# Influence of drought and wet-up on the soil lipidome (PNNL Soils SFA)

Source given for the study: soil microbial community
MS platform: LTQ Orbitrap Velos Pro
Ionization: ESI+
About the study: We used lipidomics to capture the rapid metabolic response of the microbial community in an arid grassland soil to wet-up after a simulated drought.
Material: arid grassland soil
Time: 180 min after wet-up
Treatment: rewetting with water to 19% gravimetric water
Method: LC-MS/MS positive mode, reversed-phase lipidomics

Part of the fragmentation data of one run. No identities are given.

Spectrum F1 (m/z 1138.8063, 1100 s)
# MZ  rel. int.
592.456  5.5
625.450  7.2
643.395  45.6
647.439  4.4
657.428  2.3
661.369  100.0
675.431  3.6
955.846  2.2
973.850  5.6
1120.827  21.3

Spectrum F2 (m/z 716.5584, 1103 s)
# MZ  rel. int.
184.023  100.0
554.547  42.0
561.539  95.7
574.647  2.1
575.585  8.0
644.612  2.0
680.689  6.3
697.644  17.0
698.635  75.8
699.627  2.3

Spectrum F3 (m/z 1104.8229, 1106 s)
# MZ  rel. int.
478.314  2.2
558.445  3.9
591.464  5.0
609.415  40.7
627.402  100.0
645.433  3.0
955.718  3.2
973.890  4.2
1086.829  23.3

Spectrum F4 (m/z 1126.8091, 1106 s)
# MZ  rel. int.
592.471  4.5
625.378  5.7
643.388  50.6
657.386  8.9
661.402  100.0
675.365  19.7
804.515  4.9
1013.807  5.8
1082.917  5.1
1108.885  30.0

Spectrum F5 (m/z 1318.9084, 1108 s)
# MZ  rel. int.
293.035  26.0
577.660  23.5
869.892  43.6
899.728  24.1
905.739  26.1
1009.110  28.2
1179.732  24.9
1196.440  26.9
1300.120  27.2
1301.015  100.0

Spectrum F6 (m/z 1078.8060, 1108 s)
# MZ  rel. int.
173.128  31.8
296.197  38.7
314.207  39.5
397.244  37.0
424.413  40.2
521.431  81.9
539.440  30.9
591.384  47.5
606.519  75.1
609.394  100.0

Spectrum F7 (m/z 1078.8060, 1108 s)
# MZ  rel. int.
558.362  4.9
591.457  3.9
609.409  44.2
627.424  100.0
645.460  2.1
929.840  3.3
947.720  5.3
1060.777  25.4

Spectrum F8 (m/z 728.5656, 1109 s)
# MZ  rel. int.
95.085  3.1
184.073  100.0
302.284  5.8
303.286  6.3
362.304  4.5
363.307  5.4
551.501  10.9
569.511  20.7
587.521  22.3
710.668  2.7

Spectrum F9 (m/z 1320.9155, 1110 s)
# MZ  rel. int.
407.358  17.8
513.342  18.8
764.670  25.3
875.547  16.2
1033.656  16.6
1053.731  36.3
1094.615  16.0
1252.619  22.1
1279.740  24.5
1302.933  100.0

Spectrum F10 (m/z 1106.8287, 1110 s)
# MZ  rel. int.
559.537  5.2
592.539  5.3
609.495  22.2
610.511  47.0
611.567  29.5
627.524  52.8
628.500  100.0
629.500  75.1
975.870  8.8
1088.901  51.4

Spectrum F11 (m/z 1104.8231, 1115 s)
# MZ  rel. int.
201.123  35.5
224.105  25.7
314.200  35.3
547.440  46.8
591.385  34.0
609.396  66.7
632.534  100.0
640.047  30.4
716.675  29.9
803.321  29.2

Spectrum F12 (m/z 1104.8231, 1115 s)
# MZ  rel. int.
558.402  6.2
591.432  5.0
609.421  50.4
627.414  100.0
645.408  2.7
791.632  2.3
955.820  2.4
973.887  5.2
1086.909  22.0
1104.830  13.6
